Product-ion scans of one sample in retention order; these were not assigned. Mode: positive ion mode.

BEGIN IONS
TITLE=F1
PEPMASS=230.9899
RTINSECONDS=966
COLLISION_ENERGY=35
70.9077 15
110.9915 10
126.9836 6
143.0077 100
146.9731 7
170.9646 26
183.9573 8
185.0206 23
203.1135 11
213.0849 56
END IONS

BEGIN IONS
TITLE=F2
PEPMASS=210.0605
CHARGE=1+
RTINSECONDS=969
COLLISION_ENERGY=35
174.9895 6
192.8830 100
END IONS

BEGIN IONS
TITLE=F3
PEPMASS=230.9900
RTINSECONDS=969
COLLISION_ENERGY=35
70.9854 18
110.9323 12
124.9391 9
143.0691 100
146.9722 9
171.0032 21
185.0065 18
186.8159 11
203.1015 9
213.0764 69
END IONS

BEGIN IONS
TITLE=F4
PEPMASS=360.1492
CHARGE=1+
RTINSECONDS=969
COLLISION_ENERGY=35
198.8292 37
231.2448 15
265.0064 13
306.7128 16
324.0708 16
325.0134 76
325.9405 100
342.3513 28
342.9549 81
343.7767 65
END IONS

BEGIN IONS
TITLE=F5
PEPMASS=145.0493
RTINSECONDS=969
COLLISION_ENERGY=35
98.9368 25
126.8934 100
END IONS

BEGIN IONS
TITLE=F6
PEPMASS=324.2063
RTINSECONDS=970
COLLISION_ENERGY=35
212.0535 3
268.1000 100
END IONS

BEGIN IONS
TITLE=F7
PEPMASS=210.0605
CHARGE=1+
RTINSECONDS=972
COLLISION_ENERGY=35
174.9109 6
192.8385 100
END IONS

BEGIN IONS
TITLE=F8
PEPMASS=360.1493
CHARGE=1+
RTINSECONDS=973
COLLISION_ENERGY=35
258.9099 11
271.0200 9
290.0599 9
307.1042 12
317.1385 19
324.2256 10
325.0351 57
325.9834 100
342.8509 68
343.8626 62
END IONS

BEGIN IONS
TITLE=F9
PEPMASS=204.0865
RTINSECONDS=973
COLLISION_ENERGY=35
59.9688 58
113.9838 82
126.0324 54
138.0345 30
143.9695 24
145.0260 48
156.0356 35
168.0396 100
186.0831 86
187.0411 23
END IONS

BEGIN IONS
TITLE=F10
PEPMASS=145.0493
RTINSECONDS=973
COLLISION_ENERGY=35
99.0522 24
126.8853 100
END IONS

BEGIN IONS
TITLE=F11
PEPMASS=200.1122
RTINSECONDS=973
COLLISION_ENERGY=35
97.0699 10
108.0038 18
154.1499 9
155.9542 12
164.0798 11
172.0323 12
181.1221 14
181.9556 100
183.0762 75
190.7995 22
END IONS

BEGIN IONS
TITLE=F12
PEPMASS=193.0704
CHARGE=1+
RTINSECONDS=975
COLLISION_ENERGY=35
87.0461 2
128.9631 7
146.8674 100
151.1493 2
156.9848 46
162.9751 4
165.0408 11
174.9596 36
END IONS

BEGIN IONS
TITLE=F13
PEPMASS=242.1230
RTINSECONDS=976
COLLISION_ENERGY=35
145.1369 6
183.0006 21
188.9600 9
196.0162 17
197.0523 16
198.0603 6
201.0166 7
206.9591 9
224.0701 100
225.0592 36
END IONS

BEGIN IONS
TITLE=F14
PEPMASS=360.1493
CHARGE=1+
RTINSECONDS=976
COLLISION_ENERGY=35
180.8879 14
231.2344 13
288.8336 15
299.0244 16
307.7570 12
316.9761 11
325.0941 100
326.0517 50
343.2970 93
343.9916 41
END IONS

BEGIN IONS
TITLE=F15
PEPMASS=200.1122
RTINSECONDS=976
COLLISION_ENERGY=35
81.0058 9
83.0675 15
115.0800 7
122.0287 10
124.9611 7
153.9193 12
163.9495 8
182.0172 100
183.0755 55
191.0672 6
END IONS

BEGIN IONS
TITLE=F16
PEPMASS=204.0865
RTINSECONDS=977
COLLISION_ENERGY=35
59.9620 68
95.9816 30
114.0151 62
125.9450 61
138.0317 27
143.9039 30
145.0439 52
155.8969 32
167.9954 92
186.0120 100
END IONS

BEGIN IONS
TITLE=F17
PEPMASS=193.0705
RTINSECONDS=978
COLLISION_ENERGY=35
119.0463 2
128.8946 6
146.8712 100
156.9732 43
163.0415 3
165.1046 8
175.0011 41
END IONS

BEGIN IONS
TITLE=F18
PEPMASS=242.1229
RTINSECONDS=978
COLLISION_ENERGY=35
145.0716 8
183.0251 25
188.9395 10
196.1131 30
197.0329 19
198.0252 5
207.0415 12
214.1568 7
223.9709 100
225.0026 47
END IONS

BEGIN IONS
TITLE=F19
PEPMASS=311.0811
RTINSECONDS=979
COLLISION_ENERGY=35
144.9171 4
162.9452 28
181.0004 100
234.9821 15
293.1323 12
END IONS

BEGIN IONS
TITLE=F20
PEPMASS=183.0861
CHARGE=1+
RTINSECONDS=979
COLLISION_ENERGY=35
85.8890 7
87.9116 5
129.9313 5
138.0027 4
141.9820 12
148.0370 42
155.8300 3
159.9227 6
160.8704 13
166.0064 100
END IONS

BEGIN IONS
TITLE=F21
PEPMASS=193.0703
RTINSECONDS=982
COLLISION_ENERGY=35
86.9501 2
128.9421 7
139.0644 3
146.9065 100
151.1527 2
156.9547 47
163.0071 4
164.8340 12
174.9368 40
END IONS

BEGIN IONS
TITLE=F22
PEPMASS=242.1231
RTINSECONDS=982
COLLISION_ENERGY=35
176.9921 8
183.0571 20
188.7904 7
196.0117 23
197.0924 16
198.0170 8
206.2626 6
206.9388 11
223.9622 100
225.0072 35
END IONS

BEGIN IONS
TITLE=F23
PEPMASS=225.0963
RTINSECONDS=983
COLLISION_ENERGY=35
127.0461 9
147.0702 9
179.0729 19
183.9040 8
189.0992 10
197.0917 11
204.0604 10
206.9730 100
207.8852 11
209.0260 41
END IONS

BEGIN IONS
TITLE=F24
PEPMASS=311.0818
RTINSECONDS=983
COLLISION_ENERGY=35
119.0037 2
144.9395 2
163.0189 26
180.9858 100
235.0651 15
283.1846 2
293.1664 13
END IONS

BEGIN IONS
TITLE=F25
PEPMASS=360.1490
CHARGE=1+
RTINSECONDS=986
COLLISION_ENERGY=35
180.0219 8
197.9904 6
258.1844 7
275.9337 6
306.3553 11
323.1000 5
324.3946 61
325.0047 91
342.2924 21
342.9046 100
END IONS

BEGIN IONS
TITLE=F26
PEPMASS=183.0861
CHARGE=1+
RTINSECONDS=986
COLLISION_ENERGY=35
68.9513 4
99.0359 2
110.9749 3
129.0066 10
141.9055 5
146.9768 58
164.9729 100
END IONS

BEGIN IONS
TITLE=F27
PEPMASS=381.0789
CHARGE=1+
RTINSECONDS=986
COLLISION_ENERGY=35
201.0172 26
219.1017 29
264.9173 4
274.9785 12
290.9433 17
319.0377 48
335.2096 3
337.0385 4
345.0259 10
363.0963 100
END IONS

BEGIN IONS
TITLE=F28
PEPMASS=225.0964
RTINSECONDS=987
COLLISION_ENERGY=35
104.9894 12
126.8311 9
147.0829 10
179.1608 14
180.9562 9
189.0210 12
197.0607 12
207.0401 100
208.0887 8
209.0030 39
END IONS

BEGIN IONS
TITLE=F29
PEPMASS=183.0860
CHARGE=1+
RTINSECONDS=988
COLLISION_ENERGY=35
68.9033 4
98.9760 2
110.9277 3
128.9541 11
141.8953 5
146.9680 60
164.9576 100
END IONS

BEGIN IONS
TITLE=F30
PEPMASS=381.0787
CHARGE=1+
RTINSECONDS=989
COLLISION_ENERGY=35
200.9331 32
219.0898 32
247.0021 6
274.9013 9
290.9120 34
319.0648 51
334.9608 5
337.0711 5
344.9951 16
362.8992 100
END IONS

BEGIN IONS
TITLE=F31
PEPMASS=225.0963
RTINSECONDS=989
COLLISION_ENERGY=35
105.0357 7
147.1528 7
165.0272 7
178.9685 19
183.2347 8
183.9969 7
189.0167 16
197.1254 11
206.9759 100
209.1229 28
END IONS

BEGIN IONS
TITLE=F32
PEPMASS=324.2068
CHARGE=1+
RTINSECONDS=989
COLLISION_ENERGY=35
212.0865 2
268.1919 100
END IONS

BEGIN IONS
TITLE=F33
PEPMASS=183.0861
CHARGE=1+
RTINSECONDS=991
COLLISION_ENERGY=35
68.9343 4
98.9794 2
110.9694 4
129.0258 10
141.9447 5
146.9282 61
164.9269 100
END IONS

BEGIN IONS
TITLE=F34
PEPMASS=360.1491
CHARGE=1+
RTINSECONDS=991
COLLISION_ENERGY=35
162.8995 3
180.0541 5
198.1272 6
288.8049 9
300.1445 4
306.7835 16
323.7719 6
324.8402 100
341.3085 15
342.6899 78
END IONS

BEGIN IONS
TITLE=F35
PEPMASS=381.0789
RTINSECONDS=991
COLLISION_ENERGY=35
201.0180 24
219.0631 32
246.9391 3
264.8841 3
275.0182 10
291.0789 11
319.0216 39
337.1028 3
345.0009 13
362.9283 100
END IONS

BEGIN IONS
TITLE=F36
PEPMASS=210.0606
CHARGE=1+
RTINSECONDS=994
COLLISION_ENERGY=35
174.8391 5
192.9702 100
END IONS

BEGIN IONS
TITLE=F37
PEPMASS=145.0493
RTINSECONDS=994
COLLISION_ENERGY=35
98.9187 25
126.9148 100
END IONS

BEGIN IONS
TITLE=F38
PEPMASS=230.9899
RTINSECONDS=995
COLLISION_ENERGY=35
70.9692 16
111.0279 19
124.9798 11
143.0374 100
170.9995 19
183.9236 26
184.9164 29
203.1116 13
212.1336 12
213.1097 60
END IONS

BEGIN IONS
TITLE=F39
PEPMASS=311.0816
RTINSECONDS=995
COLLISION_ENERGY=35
145.0233 3
162.9450 24
180.9136 100
235.0754 16
275.1162 3
293.1458 13
END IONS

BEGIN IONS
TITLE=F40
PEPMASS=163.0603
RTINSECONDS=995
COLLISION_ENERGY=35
102.9755 9
106.9264 11
114.9383 5
116.9940 100
118.9197 6
121.0147 8
127.0032 8
130.9499 12
134.9630 18
144.9620 66
END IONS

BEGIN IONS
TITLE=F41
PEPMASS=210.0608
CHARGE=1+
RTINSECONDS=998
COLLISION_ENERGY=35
174.8354 5
192.8864 100
END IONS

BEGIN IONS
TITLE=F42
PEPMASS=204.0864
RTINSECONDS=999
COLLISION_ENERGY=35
59.9791 93
85.0044 19
113.8963 55
125.9513 46
144.0009 28
145.0037 76
156.1067 29
168.0234 100
185.9673 74
187.1111 32
END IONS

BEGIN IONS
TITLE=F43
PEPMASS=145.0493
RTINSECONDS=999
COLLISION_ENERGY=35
98.9188 23
126.9010 100
END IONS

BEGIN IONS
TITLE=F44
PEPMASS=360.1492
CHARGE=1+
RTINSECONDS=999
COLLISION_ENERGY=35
199.1376 27
277.7548 11
290.0145 20
307.8848 9
315.0453 15
317.0919 9
324.8670 76
325.8849 75
342.9593 100
343.9075 54
END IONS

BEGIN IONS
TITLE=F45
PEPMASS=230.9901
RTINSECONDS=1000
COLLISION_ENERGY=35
70.9822 14
110.9675 14
143.0433 100
169.0148 10
170.9967 26
183.9866 14
185.0021 32
203.0369 10
211.9781 12
213.1016 69
END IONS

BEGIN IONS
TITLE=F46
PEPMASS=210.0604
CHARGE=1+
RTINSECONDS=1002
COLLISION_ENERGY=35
174.9196 5
192.7730 100
END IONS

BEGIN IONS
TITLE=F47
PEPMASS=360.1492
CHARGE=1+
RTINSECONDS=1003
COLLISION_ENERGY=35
199.1250 11
244.9378 9
270.9634 30
306.3438 12
307.2672 16
317.0024 19
324.7988 66
325.8859 82
343.0833 100
343.9457 60
END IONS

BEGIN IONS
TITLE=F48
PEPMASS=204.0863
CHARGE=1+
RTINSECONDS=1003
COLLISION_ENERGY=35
60.0005 69
95.9303 18
113.8888 63
126.0045 41
143.9982 27
145.0341 71
156.0288 23
168.0565 100
186.0704 66
186.9999 21
END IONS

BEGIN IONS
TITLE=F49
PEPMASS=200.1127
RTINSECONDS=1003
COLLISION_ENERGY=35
82.0994 13
97.0096 15
97.9857 15
111.9902 13
122.0168 24
140.0894 14
154.0414 11
172.0406 25
182.0092 100
182.9417 100
END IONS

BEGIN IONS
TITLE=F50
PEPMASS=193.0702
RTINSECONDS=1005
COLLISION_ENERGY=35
86.9408 2
128.9747 7
138.8796 3
146.9255 100
150.9887 3
156.9562 47
163.0605 5
175.0016 37
END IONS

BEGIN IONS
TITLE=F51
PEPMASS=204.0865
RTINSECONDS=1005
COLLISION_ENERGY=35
59.9437 100
113.9625 64
126.0567 50
137.9930 27
143.9314 33
144.9476 87
155.9455 31
168.0597 93
185.9706 75
187.0603 28
END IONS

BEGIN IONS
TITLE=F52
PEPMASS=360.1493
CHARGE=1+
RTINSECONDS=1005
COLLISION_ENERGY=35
231.2584 11
270.9091 27
307.0943 18
314.7624 24
317.1280 26
324.2642 16
325.0026 57
325.8829 86
342.7067 100
343.8797 83
END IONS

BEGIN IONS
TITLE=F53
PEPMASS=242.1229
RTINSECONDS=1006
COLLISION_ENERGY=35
128.1321 6
129.0766 6
176.9409 30
182.8978 34
188.9847 10
195.9854 20
197.0853 17
214.0928 8
223.9841 93
224.8859 100
END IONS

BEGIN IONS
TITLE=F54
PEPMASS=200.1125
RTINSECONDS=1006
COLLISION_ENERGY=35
68.9875 11
100.0682 10
114.8466 9
140.1155 19
154.0919 9
156.1674 15
159.0310 36
164.1902 10
182.0073 100
183.0672 74
END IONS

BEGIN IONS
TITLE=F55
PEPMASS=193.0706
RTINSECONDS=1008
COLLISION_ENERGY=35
128.9309 9
138.8409 2
146.8382 100
156.9849 42
162.9986 5
164.2117 3
165.0084 13
174.9734 37
END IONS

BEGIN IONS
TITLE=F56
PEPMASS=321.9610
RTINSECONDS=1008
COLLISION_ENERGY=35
277.9251 100
END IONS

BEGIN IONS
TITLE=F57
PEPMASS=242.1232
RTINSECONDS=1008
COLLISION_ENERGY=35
177.0268 22
182.9967 32
196.0223 27
197.0914 16
198.0131 10
205.9608 16
206.8142 10
214.0520 17
224.1220 100
224.9698 72
END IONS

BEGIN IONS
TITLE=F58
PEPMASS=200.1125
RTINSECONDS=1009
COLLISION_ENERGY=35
94.9039 11
102.1223 10
110.9783 9
112.0175 11
140.0653 11
143.9349 9
158.0278 11
164.2029 9
182.0183 100
183.0688 56
END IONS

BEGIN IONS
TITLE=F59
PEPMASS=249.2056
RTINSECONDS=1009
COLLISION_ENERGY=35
87.0311 20
100.9864 4
114.8729 27
116.9582 11
151.0038 15
172.9607 100
186.9659 5
203.0425 7
221.0716 7
231.0486 58
END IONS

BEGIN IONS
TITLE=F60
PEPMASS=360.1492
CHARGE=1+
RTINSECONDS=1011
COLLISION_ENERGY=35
127.0113 4
145.0067 3
163.0247 5
180.0325 5
198.2224 5
289.1606 11
307.0244 7
324.1460 13
324.8533 100
342.8586 65
END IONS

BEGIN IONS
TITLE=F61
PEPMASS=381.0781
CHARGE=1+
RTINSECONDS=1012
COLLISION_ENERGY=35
130.8892 6
200.9498 28
218.9899 33
265.0531 6
275.1127 12
276.9597 5
290.8722 25
319.0966 61
344.8002 13
363.0262 100
END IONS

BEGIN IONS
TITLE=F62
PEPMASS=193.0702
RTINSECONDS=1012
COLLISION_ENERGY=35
116.8985 2
120.9191 2
128.9037 8
139.0974 2
146.9066 100
156.9018 46
162.9605 4
164.1155 3
164.8908 11
174.8921 37
END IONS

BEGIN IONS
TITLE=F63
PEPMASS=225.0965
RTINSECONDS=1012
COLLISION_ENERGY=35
104.9310 8
146.9740 8
150.9320 6
162.8746 9
164.9984 10
179.0468 20
197.0536 17
207.0352 100
208.0853 6
208.9959 30
END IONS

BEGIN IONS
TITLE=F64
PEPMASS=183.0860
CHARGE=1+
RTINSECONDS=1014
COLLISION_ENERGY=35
68.9710 4
99.0322 3
110.9874 3
128.9542 12
141.8188 4
147.0206 62
164.9251 100
END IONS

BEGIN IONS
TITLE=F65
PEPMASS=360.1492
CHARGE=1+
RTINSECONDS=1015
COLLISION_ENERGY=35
180.0919 6
198.0845 5
258.9936 5
288.9388 14
306.9493 9
314.1070 6
324.0575 18
324.9019 100
341.4097 28
342.6804 95
END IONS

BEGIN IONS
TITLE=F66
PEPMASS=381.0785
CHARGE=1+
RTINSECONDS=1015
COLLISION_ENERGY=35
200.8845 28
218.9764 41
246.8987 5
265.0698 5
275.0046 11
290.9745 27
319.0092 64
336.9804 5
345.0288 12
362.9416 100
END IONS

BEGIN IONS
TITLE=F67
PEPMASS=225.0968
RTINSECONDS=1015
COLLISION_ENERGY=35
104.9794 6
147.0314 7
164.9295 8
179.0863 19
183.9185 7
188.9786 7
197.1611 14
206.9863 100
208.0445 7
209.1253 36
END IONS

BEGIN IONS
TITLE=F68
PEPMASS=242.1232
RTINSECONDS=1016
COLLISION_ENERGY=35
85.0434 10
174.8894 8
177.0284 16
183.0036 37
188.9232 12
196.0299 29
197.2036 19
206.7808 16
223.9829 95
224.8462 100
END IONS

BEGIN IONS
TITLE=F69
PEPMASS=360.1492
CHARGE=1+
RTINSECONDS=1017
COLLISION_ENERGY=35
144.9107 6
179.9075 9
198.0599 5
288.3138 5
289.0589 16
306.8705 4
322.8223 4
341.3603 42
342.2888 36
342.9488 100
END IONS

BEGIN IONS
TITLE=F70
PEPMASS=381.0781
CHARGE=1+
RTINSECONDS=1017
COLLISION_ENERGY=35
200.9758 44
218.9571 40
247.0532 6
264.9739 5
274.9406 11
290.9739 22
319.0114 81
335.1225 7
344.9265 13
363.0149 100
END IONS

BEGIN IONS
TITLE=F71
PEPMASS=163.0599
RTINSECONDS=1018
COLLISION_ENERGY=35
84.9736 3
91.0229 4
102.9995 11
107.0472 11
116.9969 100
120.9758 27
126.9859 8
131.0168 14
134.8741 18
144.9267 85
END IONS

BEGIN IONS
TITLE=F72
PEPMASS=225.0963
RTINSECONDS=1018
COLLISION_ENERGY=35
146.9945 7
178.9739 24
183.1725 8
183.9696 7
189.0008 14
197.1147 9
207.0135 100
208.2576 10
209.0428 28
211.0190 8
END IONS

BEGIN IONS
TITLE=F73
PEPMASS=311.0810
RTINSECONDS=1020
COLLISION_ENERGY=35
144.9869 3
162.9957 26
180.9592 100
235.0265 14
275.0116 2
293.0696 10
END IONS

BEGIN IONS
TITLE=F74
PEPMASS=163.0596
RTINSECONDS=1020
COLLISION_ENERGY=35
88.9848 6
90.8937 5
103.0364 17
107.0107 19
116.8674 100
120.9864 36
127.0340 6
130.9863 14
135.0045 27
145.0401 90
END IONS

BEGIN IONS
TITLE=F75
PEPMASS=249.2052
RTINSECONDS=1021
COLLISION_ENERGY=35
86.9577 26
101.0207 8
116.9878 10
150.9260 11
173.0205 100
174.8648 11
202.9039 7
205.1767 6
221.0928 6
231.0471 58
END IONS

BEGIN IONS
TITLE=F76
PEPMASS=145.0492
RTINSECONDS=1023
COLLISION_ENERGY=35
98.9042 24
126.9426 100
END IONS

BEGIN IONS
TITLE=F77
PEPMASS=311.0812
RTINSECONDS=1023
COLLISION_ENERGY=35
144.9783 3
163.0280 21
180.9671 100
235.0511 12
292.9901 12
END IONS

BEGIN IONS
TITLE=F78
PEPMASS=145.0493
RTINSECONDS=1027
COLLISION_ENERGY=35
98.8931 25
126.9167 100
END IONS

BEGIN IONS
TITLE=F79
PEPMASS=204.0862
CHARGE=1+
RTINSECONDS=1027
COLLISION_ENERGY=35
84.8906 29
114.0085 78
125.9528 63
138.0977 28
144.0487 38
144.9953 100
156.0450 30
168.0434 90
185.9964 76
187.0051 24
END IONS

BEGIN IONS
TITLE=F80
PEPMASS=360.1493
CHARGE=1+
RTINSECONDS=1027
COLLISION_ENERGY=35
199.0151 20
270.8812 31
289.8295 25
314.8320 20
317.0395 23
324.8701 46
325.9107 83
342.1534 15
343.0611 100
344.0026 58
END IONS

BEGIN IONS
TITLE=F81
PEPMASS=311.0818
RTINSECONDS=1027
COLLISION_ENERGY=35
144.8504 2
162.9404 25
180.9600 100
235.0895 15
293.0100 12
END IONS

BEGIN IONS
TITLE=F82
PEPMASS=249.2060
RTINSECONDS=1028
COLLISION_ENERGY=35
86.9868 17
114.8858 30
116.9121 12
151.0035 13
172.9115 100
174.9280 7
193.1508 5
203.1488 10
221.0326 7
231.0980 54
END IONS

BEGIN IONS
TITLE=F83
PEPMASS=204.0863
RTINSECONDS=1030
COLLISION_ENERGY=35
59.9498 100
84.9085 21
113.9428 69
126.0237 49
144.0101 21
145.0105 81
155.9184 23
167.9951 76
185.9965 62
187.0391 27
END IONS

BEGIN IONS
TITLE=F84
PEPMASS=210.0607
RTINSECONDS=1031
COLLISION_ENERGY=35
174.9274 5
192.8472 100
END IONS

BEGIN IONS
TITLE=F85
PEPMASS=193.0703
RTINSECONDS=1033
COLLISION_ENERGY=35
128.8914 7
146.8519 100
151.1343 2
156.9171 41
162.9720 5
164.1375 4
164.9532 10
174.9745 35
END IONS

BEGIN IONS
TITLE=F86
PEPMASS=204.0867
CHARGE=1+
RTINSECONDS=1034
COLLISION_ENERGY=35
59.9379 100
84.9489 20
113.8811 55
125.9139 37
143.9122 24
145.0256 78
156.0700 18
168.0035 70
186.0481 64
186.9801 27
END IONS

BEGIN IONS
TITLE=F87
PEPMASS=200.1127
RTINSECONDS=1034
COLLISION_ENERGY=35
80.9567 9
108.9943 15
110.9933 10
114.9865 8
154.1249 12
158.8815 13
171.9973 22
181.8928 98
182.8845 100
191.1393 12
END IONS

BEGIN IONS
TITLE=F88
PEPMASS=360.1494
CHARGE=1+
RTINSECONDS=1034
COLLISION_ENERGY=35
198.9494 24
270.8723 24
290.1437 21
300.8499 16
317.1218 46
324.7005 70
325.7645 91
342.4182 27
343.0836 100
343.8618 83
END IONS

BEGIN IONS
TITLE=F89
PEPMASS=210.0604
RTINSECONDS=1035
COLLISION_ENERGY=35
174.9972 4
192.9343 100
END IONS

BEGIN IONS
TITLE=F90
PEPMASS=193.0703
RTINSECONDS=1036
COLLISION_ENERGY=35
128.9464 9
137.0824 2
138.9353 3
146.8910 100
151.0107 3
156.9399 45
162.9877 5
164.1695 3
164.8635 8
175.0364 27
END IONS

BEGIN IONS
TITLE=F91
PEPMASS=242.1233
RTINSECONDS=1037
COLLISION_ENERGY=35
154.0714 7
177.0567 11
183.0715 33
195.9768 30
196.9707 15
197.8628 8
200.8732 5
214.1051 6
223.9755 100
224.8802 74
END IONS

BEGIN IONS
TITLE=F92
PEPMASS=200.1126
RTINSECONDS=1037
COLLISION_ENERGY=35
69.1005 12
87.9930 12
98.0040 17
125.0776 12
154.0726 29
158.9418 14
164.0273 16
169.9356 16
181.9443 100
183.0234 95
END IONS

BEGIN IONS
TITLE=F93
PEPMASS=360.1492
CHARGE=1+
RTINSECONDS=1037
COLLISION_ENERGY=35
199.1593 14
270.9083 25
289.1327 9
307.2684 12
314.7961 18
316.9755 14
324.8587 50
325.8779 75
342.8475 100
343.9954 79
END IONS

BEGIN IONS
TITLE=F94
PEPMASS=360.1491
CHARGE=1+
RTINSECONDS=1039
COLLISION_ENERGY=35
162.9051 8
179.9731 7
198.1359 8
289.0344 10
306.7658 15
323.8704 14
324.8578 100
341.4191 36
342.2296 17
342.9105 74
END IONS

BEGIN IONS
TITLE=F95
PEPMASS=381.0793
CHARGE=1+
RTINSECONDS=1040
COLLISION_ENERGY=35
130.9195 10
201.0303 42
219.0228 30
275.0314 9
290.9262 32
319.0742 70
334.7900 6
344.9697 12
350.4094 6
362.9680 100
END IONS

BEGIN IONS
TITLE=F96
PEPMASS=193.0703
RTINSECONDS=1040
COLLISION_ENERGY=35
128.9702 9
146.8625 100
156.9724 38
163.0132 4
164.1912 2
164.9491 8
175.0183 28
END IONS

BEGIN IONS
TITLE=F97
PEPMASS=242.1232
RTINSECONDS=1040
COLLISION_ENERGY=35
176.9433 17
182.9109 28
196.0545 16
197.1570 12
198.0757 7
200.8645 7
206.9886 8
214.0616 7
224.0666 100
225.0680 66
END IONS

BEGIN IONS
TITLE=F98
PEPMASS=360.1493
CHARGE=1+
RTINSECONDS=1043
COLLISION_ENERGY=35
179.9826 9
198.1758 8
277.0159 6
289.1335 19
307.2160 8
324.3498 72
325.0432 73
341.3934 30
342.2384 14
342.8765 100
END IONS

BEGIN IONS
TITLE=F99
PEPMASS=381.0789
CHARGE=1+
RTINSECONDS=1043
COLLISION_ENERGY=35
131.1704 11
200.9458 40
219.0331 35
264.7531 5
274.9723 15
291.0882 15
319.0363 71
336.9721 11
344.9346 15
362.9167 100
END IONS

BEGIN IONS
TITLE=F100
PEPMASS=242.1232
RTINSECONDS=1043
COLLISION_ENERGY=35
129.0430 11
154.0311 8
168.0034 9
177.0166 12
183.1030 42
188.8399 18
196.1634 37
196.9917 21
224.0813 100
224.9161 86
END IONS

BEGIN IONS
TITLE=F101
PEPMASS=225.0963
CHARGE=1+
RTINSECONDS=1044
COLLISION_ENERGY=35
104.9648 7
127.0491 7
147.0878 11
165.0718 8
179.0188 34
183.9768 11
189.0169 15
197.0721 25
206.9827 100
209.0513 54
END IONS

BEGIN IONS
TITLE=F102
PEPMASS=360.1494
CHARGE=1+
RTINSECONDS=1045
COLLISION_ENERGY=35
162.9226 7
180.0941 8
258.8358 5
276.1284 7
289.0099 17
306.8508 10
313.1385 5
324.7315 100
342.7527 83
351.3542 5
END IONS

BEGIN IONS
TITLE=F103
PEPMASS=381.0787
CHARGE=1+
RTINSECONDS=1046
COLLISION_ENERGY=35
130.9509 8
200.9918 37
218.9815 36
247.1669 8
265.1601 5
290.8577 18
318.9851 57
337.1438 6
345.0334 13
362.9391 100
END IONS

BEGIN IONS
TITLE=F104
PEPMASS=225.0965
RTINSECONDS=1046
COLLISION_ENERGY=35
104.9045 8
127.0220 7
147.0060 7
163.0454 8
165.0564 12
179.0676 13
189.0802 15
197.0822 14
206.9607 100
209.1516 39
END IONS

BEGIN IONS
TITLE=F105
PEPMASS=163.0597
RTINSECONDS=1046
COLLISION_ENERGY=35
84.9715 6
89.0165 5
102.9598 21
107.0042 16
117.0079 90
120.9110 71
127.0716 4
131.0445 17
134.9499 22
144.9866 100
END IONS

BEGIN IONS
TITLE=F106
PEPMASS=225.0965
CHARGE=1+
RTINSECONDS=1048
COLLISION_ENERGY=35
104.9396 10
127.0793 10
165.0969 9
179.0555 14
183.9454 14
189.0739 13
197.0441 24
207.0345 100
208.0854 7
209.0585 52
END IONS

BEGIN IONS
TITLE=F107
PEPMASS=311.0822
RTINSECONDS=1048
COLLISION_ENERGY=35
144.8821 2
163.0426 23
180.9298 100
234.9880 15
293.0138 12
END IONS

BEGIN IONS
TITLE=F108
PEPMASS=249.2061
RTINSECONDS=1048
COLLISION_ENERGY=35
86.8669 12
115.0176 24
116.9914 13
151.0375 14
173.0418 100
174.9756 6
193.0875 7
203.0418 11
221.0734 4
231.0430 43
END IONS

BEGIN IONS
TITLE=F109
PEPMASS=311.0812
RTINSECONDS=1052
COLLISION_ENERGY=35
144.8717 3
162.9259 25
181.0411 100
235.1102 16
274.9977 3
293.0865 12
END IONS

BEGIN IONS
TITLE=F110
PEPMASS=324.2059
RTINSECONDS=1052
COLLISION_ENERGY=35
212.0893 3
268.1559 100
END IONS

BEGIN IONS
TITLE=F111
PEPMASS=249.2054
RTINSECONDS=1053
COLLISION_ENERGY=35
86.9758 8
100.9211 7
114.8527 34
117.0023 13
150.9822 8
173.0541 100
174.8121 8
203.0480 8
221.0264 6
231.0875 52
END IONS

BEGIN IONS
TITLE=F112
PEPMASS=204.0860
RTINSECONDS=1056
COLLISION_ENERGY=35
59.9630 100
84.9408 20
113.9530 37
126.0123 35
143.9463 23
144.9416 64
155.9694 20
167.9703 69
185.9772 46
187.0150 22
END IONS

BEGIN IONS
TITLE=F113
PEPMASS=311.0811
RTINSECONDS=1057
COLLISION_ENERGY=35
145.0150 3
162.9532 24
180.9101 100
235.0495 16
293.0214 12
END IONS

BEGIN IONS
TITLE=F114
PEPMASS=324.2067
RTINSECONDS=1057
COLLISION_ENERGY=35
212.0514 3
268.1754 100
END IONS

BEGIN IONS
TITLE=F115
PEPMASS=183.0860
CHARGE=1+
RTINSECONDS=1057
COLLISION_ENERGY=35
106.0442 4
111.9894 7
129.9249 4
138.0379 5
139.9242 3
142.9926 24
148.0226 39
156.0602 10
161.0865 5
165.9799 100
END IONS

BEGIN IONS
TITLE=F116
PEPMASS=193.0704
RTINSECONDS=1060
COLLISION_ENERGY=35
128.9783 9
138.9606 3
146.8851 100
156.9168 45
163.0229 5
164.9395 10
174.8835 30
END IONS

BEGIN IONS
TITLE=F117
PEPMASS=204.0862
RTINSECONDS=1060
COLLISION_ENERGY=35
59.9057 100
95.9435 20
114.0011 51
126.0092 44
143.9520 23
144.9728 95
156.0594 23
167.9755 82
186.0529 63
187.0881 21
END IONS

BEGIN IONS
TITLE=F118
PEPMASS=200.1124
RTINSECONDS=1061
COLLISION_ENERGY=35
83.0854 9
95.1220 9
96.9945 8
98.0437 7
110.0354 7
112.0100 17
155.9428 15
163.9967 8
181.8937 100
183.0232 62
END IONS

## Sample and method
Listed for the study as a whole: Petroselinum crispum, blank sample
Mass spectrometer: LTQ-FT (Thermo Fisher Scientific)
Sample: cultivar: Paramount; treatment: greenhouse grown, 15N labeled; tissue: shoot
Dataset: LC-MS analysis of parsley
Repository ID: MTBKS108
